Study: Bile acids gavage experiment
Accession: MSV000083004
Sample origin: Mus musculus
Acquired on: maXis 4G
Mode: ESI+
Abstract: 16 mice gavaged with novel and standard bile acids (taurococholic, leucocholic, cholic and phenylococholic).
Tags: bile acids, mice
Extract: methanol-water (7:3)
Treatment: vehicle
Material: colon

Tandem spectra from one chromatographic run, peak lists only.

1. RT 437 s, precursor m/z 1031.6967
104.1076(14)  184.0724(8)  487.2798(5)  524.3697(100)  525.3732(28)  526.3721(5)  546.3520(65)  547.3577(17)

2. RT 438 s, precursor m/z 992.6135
104.1073(12)  142.0284(5)  216.0630(7)  336.3181(5)  339.2858(6)  341.2938(8)  342.3073(8)  367.3210(34)
368.3279(18)  464.3092(7)  482.3244(47)  483.3284(6)  487.2803(6)  490.3168(18)  504.3029(17)  505.3059(6)
507.2689(54)  508.2683(19)  508.3386(100)  509.3406(23)  510.3417(9)  524.3671(16)  525.3615(6)  529.2516(5)
530.3279(7)  546.3494(36)  547.3422(8)  553.3039(6)

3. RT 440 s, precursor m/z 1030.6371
97.0651(4)  104.1072(16)  184.0733(7)  207.9941(7)  341.2996(3)  487.2734(9)  504.3140(7)  506.3631(5)
507.3010(4)  508.2667(4)  508.3360(4)  509.3314(4)  524.3686(48)  525.3718(27)  526.3734(4)  546.3506(100)
547.3199(5)  547.3567(12)  548.2979(6)  549.2975(4)  550.2993(6)  550.3867(40)  551.3875(11)  552.3881(4)
572.3708(8)  926.7116(4)

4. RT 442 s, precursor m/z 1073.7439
104.1092(11)  184.0721(10)  513.2881(4)  524.3657(30)  525.3768(4)  532.3629(4)  533.3738(3)  546.3577(17)
547.3589(10)  548.3693(4)  550.3839(100)  551.3853(29)  572.3637(17)  573.3679(8)  574.3600(4)  574.3858(5)
627.4501(3)  679.4134(3)  780.5546(5)  835.2560(4)  1069.7002(3)  1073.7538(16)

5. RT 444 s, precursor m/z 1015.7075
104.1090(19)  184.0710(20)  207.9959(6)  210.0935(4)  235.1720(4)  260.0594(7)  341.3006(11)  342.3060(9)
393.3368(5)  466.3202(5)  482.3141(4)  505.2017(4)  532.3657(10)  533.2996(5)  533.3834(5)  542.3267(4)
546.3537(14)  547.3472(5)  548.3012(22)  548.3825(4)  549.2969(6)  550.3874(100)  551.3845(17)  552.3461(4)
552.3899(11)  572.3736(16)  573.3626(7)  662.1600(4)

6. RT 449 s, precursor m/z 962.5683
106.0508(22)  109.0129(5)  155.0107(10)  214.0897(4)  216.0611(4)  242.0470(4)  260.0606(6)  267.2714(9)
270.9889(4)  339.2855(11)  341.3033(100)  342.3035(28)  343.3112(7)  354.3072(4)  355.2943(8)  421.2702(31)
422.2732(13)  437.1299(4)  494.3011(6)  508.3040(33)  509.3107(11)  514.3284(5)  524.3743(11)  526.3113(79)
527.3001(10)  529.3374(7)  572.3586(5)

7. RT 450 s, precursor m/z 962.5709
88.0437(3)  106.0524(7)  260.0569(7)  284.9981(3)  341.3034(100)  342.3121(16)  343.3091(6)  354.3016(6)
421.2715(27)  422.2761(4)  508.3079(23)  509.3232(6)  524.3779(4)  526.3140(57)  527.3157(13)  528.3245(3)
548.2797(4)

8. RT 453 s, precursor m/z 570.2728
106.0511(7)  117.0707(6)  130.0839(10)  142.9462(7)  146.9828(8)  183.0363(6)  183.0643(7)  211.1356(8)
303.9727(6)  313.2753(10)  341.2993(14)  367.3207(6)  465.2343(100)  466.2296(8)  483.2442(79)  484.2444(21)
501.1971(7)  514.3004(10)  570.2738(13)

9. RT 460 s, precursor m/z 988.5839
106.0501(30)  136.1200(5)  189.9861(5)  195.0407(5)  242.0375(8)  260.0497(13)  335.2189(5)  341.3011(100)
342.3004(16)  343.3108(6)  354.2950(9)  367.3154(5)  421.2692(34)  422.2804(10)  508.2527(5)  508.2966(26)
526.3107(53)  527.3171(17)  542.2358(5)  548.2436(5)  548.2867(25)  549.2881(14)  570.2889(7)  571.2729(9)
660.2394(6)  677.3058(5)  710.7542(6)

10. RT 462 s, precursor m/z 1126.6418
106.0503(32)  184.0702(7)  260.0551(7)  341.2965(39)  342.3051(15)  343.3081(6)  408.1917(5)  421.2708(24)
503.1004(6)  508.3032(38)  509.3076(13)  510.3096(7)  526.3118(100)  527.3047(17)  528.3259(8)  529.3185(5)
548.2999(14)  570.2916(9)  623.3307(6)  1024.5121(5)

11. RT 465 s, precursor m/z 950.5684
106.0524(10)  173.1300(5)  205.1903(5)  207.9970(12)  255.1650(4)  260.0399(4)  271.2365(4)  336.1569(4)
341.3025(28)  342.3127(13)  421.2752(13)  422.2676(7)  443.2586(7)  444.2643(4)  461.2667(6)  462.2697(7)
483.2585(4)  485.2777(4)  508.3037(6)  510.3086(4)  526.3068(15)  527.3337(10)  547.2614(5)  548.2952(100)
549.3116(16)  570.2771(4)  573.2388(4)  623.3159(13)

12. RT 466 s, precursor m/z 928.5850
88.0410(8)  106.0515(15)  155.0099(7)  186.0131(5)  195.0708(3)  242.0369(5)  260.0541(13)  267.2652(5)
341.3028(100)  342.3047(10)  354.3022(8)  421.2679(38)  422.2783(6)  508.3030(19)  509.3071(6)  526.3102(41)
527.2769(4)  527.3136(12)  548.2889(12)  549.2880(6)

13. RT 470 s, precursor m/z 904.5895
88.0425(6)  106.0498(9)  155.0139(7)  173.0192(5)  260.0483(8)  337.2690(5)  341.3037(100)  342.3123(26)
343.3156(4)  354.3030(9)  355.3123(6)  401.2568(7)  421.2731(32)  422.2629(5)  508.3137(14)  509.3115(3)
525.2050(3)  526.3113(29)  527.3195(11)  528.3145(5)  548.2947(7)

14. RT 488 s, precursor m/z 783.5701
184.0729(12)  403.2807(100)  404.2841(25)  405.2877(4)

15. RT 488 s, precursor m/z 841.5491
148.9976(5)  184.0738(12)  313.2724(7)  403.2853(9)  459.2865(4)  461.2612(100)  462.2678(38)

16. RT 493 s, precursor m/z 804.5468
86.0966(9)  146.9607(7)  146.9814(100)  164.9902(7)  184.0713(77)  185.0752(11)  239.2335(8)  313.2753(8)
371.1997(7)  373.2086(13)  374.2184(6)  407.2617(6)  414.2578(9)  477.2307(7)  478.3202(8)  489.2374(8)
599.4948(6)  619.4670(15)  621.4795(41)  622.4833(22)  623.4939(19)  624.5092(6)  743.4545(11)  745.4727(56)
746.4677(24)  747.4787(18)  802.5061(10)  804.5388(50)

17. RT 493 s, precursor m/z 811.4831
184.0727(35)  437.1992(3)  483.2445(100)  484.2486(22)

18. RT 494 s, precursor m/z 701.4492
184.0735(69)  373.2104(100)  374.2140(20)

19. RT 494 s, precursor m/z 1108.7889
146.9788(5)  197.0817(3)  327.1650(4)  472.9159(4)  483.2414(8)  721.4705(11)  722.4936(5)  778.5267(7)
779.3267(3)  780.4560(3)  780.5527(100)  781.5541(39)  782.5576(18)  783.5578(5)  784.5685(4)  784.6180(4)
806.5063(3)  943.5217(3)

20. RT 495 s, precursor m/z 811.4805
184.0731(65)  185.0730(4)  437.1975(3)  483.2454(100)  484.2490(16)

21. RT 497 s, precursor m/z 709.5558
133.0884(3)  184.0667(4)  353.2658(100)  354.2657(14)  379.2342(5)  379.2791(97)  380.2799(19)

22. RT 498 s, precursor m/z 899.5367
149.0008(4)  183.0426(12)  313.2686(8)  339.2857(5)  447.2812(4)  461.2595(100)  462.2638(22)

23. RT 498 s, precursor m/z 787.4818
184.0727(33)  437.2012(5)  461.2589(3)  483.2425(100)  484.2468(23)  485.2502(4)

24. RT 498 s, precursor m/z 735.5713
184.0737(36)  313.2727(3)  379.2799(100)  380.2861(28)  403.2790(31)  404.2780(10)  405.2834(4)

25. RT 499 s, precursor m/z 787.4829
184.0723(17)  437.1999(5)  483.2413(100)  484.2442(22)  485.2492(3)

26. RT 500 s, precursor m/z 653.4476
349.2091(100)  350.2118(23)  353.2662(11)

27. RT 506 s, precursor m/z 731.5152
184.0727(16)  375.2233(21)  376.2324(5)  379.2799(100)

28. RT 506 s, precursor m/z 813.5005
133.0807(3)  146.9827(5)  169.0287(4)  184.0732(100)  185.0762(6)  453.2451(4)  461.2629(9)  481.2816(5)
483.2456(50)  484.2500(14)  485.2441(3)  509.2648(8)  627.5412(3)

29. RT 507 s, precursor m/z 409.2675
94.9909(13)  98.9853(5)  113.0013(100)  136.9967(5)  137.0966(6)  169.0273(32)  173.0943(5)  207.0477(6)
407.2407(5)

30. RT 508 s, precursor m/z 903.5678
97.1031(6)  98.9846(5)  109.1042(5)  123.0573(5)  133.0815(6)  159.0962(5)  183.0413(100)  313.2740(30)
314.2780(11)  329.1399(5)  339.2867(38)  340.1486(6)  340.2934(7)  341.3021(12)  342.3047(5)  421.2771(25)
422.2726(13)  437.2050(8)  447.2895(13)  461.2629(43)  462.2624(29)  463.2768(13)  464.3019(6)  465.2939(6)
483.2574(6)  503.3352(5)  537.1606(6)  574.3958(5)

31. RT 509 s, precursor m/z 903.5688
149.9974(6)  183.0406(100)  184.0446(10)  189.1436(10)  201.0452(10)  237.1786(6)  248.2435(5)  253.1004(5)
253.1406(6)  284.2744(6)  305.9852(6)  313.2739(25)  314.2754(7)  339.2868(46)  340.2891(15)  378.2098(6)
391.0001(7)  421.2795(6)  422.2802(6)  422.9818(6)  447.2879(17)  454.2320(6)  461.2634(26)  462.2706(25)
483.2446(9)  484.2511(6)  515.2476(5)

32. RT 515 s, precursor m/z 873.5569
89.0642(3)  111.1052(3)  169.0263(14)  183.0400(100)  184.0705(4)  201.0524(9)  313.2757(9)  339.2852(66)
340.2939(9)  351.2196(3)  409.2710(8)  421.2666(10)  447.2692(8)  447.2926(9)  461.2608(23)  465.2420(3)
487.2836(5)  489.2901(3)

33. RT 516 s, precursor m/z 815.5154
169.0266(3)  184.0729(14)  463.2172(3)  483.2434(15)  484.2516(5)  509.2590(100)  510.2598(21)  511.2699(5)

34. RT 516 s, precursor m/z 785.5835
146.9818(17)  184.0729(100)  185.0745(5)  405.2943(11)  443.2479(5)  453.2325(11)  483.2423(58)  484.2515(4)
502.3275(4)  598.4903(3)  599.4962(4)  601.5170(4)  782.5767(3)  785.5903(3)

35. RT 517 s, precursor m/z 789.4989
184.0722(32)  405.2950(17)  406.2981(5)  437.2054(4)  483.2458(100)  484.2501(23)

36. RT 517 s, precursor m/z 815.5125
169.0256(21)  184.0724(38)  409.2651(4)  463.2186(5)  483.2473(6)  484.2407(7)  509.2603(100)  510.2626(22)
511.2654(4)

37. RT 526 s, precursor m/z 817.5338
83.0880(4)  111.1152(6)  113.0036(6)  169.0257(100)  177.1148(4)  184.0729(78)  185.0755(6)  221.2238(4)
239.2325(5)  297.2751(7)  409.2688(17)  410.2732(3)  479.2534(3)  483.2438(4)  509.2556(7)

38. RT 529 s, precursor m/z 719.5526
89.0627(4)  104.1093(8)  123.0424(7)  131.0730(5)  178.1326(5)  179.0692(5)  184.0726(64)  185.0755(5)
205.0522(5)  211.0887(5)  239.0579(7)  251.1565(4)  281.2278(4)  308.2919(5)  341.1425(6)  363.2856(4)
365.3043(9)  377.2392(100)  378.2493(20)  379.2132(4)  379.2489(11)  386.1986(6)  403.3331(4)  407.2347(6)
425.2872(16)  426.2815(7)  427.2822(7)  481.3115(16)

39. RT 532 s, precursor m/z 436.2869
81.0664(5)  84.0959(6)  98.9864(25)  113.0008(100)  116.9920(5)  127.0165(17)  131.0071(5)  155.0088(38)
169.0254(59)  177.0881(7)  179.1042(7)  183.0419(9)  184.8885(6)  313.2272(5)  313.2752(8)  379.2531(6)

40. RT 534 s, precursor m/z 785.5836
86.0950(3)  146.9810(50)  184.0720(100)  185.0753(7)  443.2537(5)  453.2311(6)  479.2490(4)  483.2421(7)
502.3204(7)  579.5290(8)  580.5370(4)  598.4914(4)  599.4901(4)  601.5139(14)  602.5181(7)  723.4866(4)
725.5044(20)  726.5141(7)  781.5515(3)  782.5521(8)  783.5663(6)  785.5803(16)

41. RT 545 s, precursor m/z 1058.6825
99.0519(6)  133.0874(4)  191.1286(5)  283.2831(4)  524.3192(4)  554.5087(19)  555.5082(11)  572.5212(100)
573.5234(33)  574.5313(12)  721.4984(4)  786.5920(4)  833.2149(4)

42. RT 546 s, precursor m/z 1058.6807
282.2738(3)  283.2826(3)  536.5046(4)  554.5123(15)  555.5164(8)  572.5204(100)  573.5284(33)  574.5330(6)

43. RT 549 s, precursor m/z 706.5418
103.0746(5)  133.0871(4)  141.0553(4)  149.0656(4)  177.1105(7)  184.0720(100)  185.0765(18)  232.1016(3)
235.1192(4)  244.2219(4)  252.2655(4)  264.2716(5)  265.2730(3)  282.2752(12)  295.1615(3)  300.2833(3)
349.1978(3)  399.1958(3)  473.2951(4)  508.4738(5)  509.4699(4)  526.4751(15)  527.4776(8)  544.4858(3)

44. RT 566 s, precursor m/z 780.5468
86.0960(8)  133.0852(3)  146.9808(100)  164.9932(6)  184.0720(72)  185.0763(5)  465.2374(3)  502.3224(3)
575.4968(9)  576.4965(7)  579.5304(10)  595.4627(4)  597.4795(41)  598.4845(14)  599.4948(5)  601.5118(14)
602.5144(3)  719.4724(5)  720.4641(4)  721.4702(30)  722.4797(13)  723.4864(5)  725.5042(22)  726.5026(3)
778.5295(6)  780.5439(57)

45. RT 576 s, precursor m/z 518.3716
111.0482(3)  135.0025(11)  249.0725(7)  305.1258(32)  306.1220(4)  361.1906(100)  362.1942(17)  363.2032(5)
417.2497(31)  418.2565(11)  453.2355(5)  473.3132(8)  474.3116(8)

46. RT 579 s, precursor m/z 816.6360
89.0498(6)  104.1023(5)  109.0654(4)  117.0956(10)  121.1057(5)  139.1130(5)  145.1209(4)  146.9830(6)
147.0992(5)  175.0977(7)  177.1091(19)  184.0736(100)  185.0754(17)  189.1571(5)  191.1264(11)  205.1405(11)
217.1859(4)  218.0362(5)  225.0749(6)  282.2848(6)  285.1610(5)  309.1653(6)  327.1606(6)  409.2140(5)
461.1854(5)  467.2581(6)  764.5451(6)  814.5245(5)

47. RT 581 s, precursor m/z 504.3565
91.0573(7)  112.0473(6)  162.0483(5)  235.0537(25)  235.0940(6)  236.0246(6)  237.1167(5)  251.0809(5)
263.0379(6)  267.1185(5)  291.1106(43)  292.1099(5)  317.1727(6)  347.1757(100)  348.1817(15)  366.1029(7)
377.1559(5)  403.2406(17)  404.2379(7)  433.2384(5)  447.2034(5)  457.3372(5)  459.3115(6)

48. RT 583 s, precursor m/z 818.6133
145.1218(5)  184.0717(11)  191.1307(3)  205.1437(4)  282.2780(5)  359.2014(3)  360.3239(4)  481.2846(100)
482.2912(31)  483.2944(8)

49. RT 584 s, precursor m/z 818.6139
103.0764(4)  145.1258(4)  159.1301(4)  177.1106(7)  184.0765(17)  195.1018(5)  213.1131(3)  216.9192(4)
244.9870(4)  360.3232(6)  479.2550(5)  481.2328(3)  481.2833(100)  481.3590(4)  482.2901(35)  483.2413(3)
483.3036(5)

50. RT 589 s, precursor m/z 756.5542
184.0719(100)  185.0771(4)  756.5556(36)

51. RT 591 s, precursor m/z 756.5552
184.0726(72)  185.0767(2)  756.5577(100)
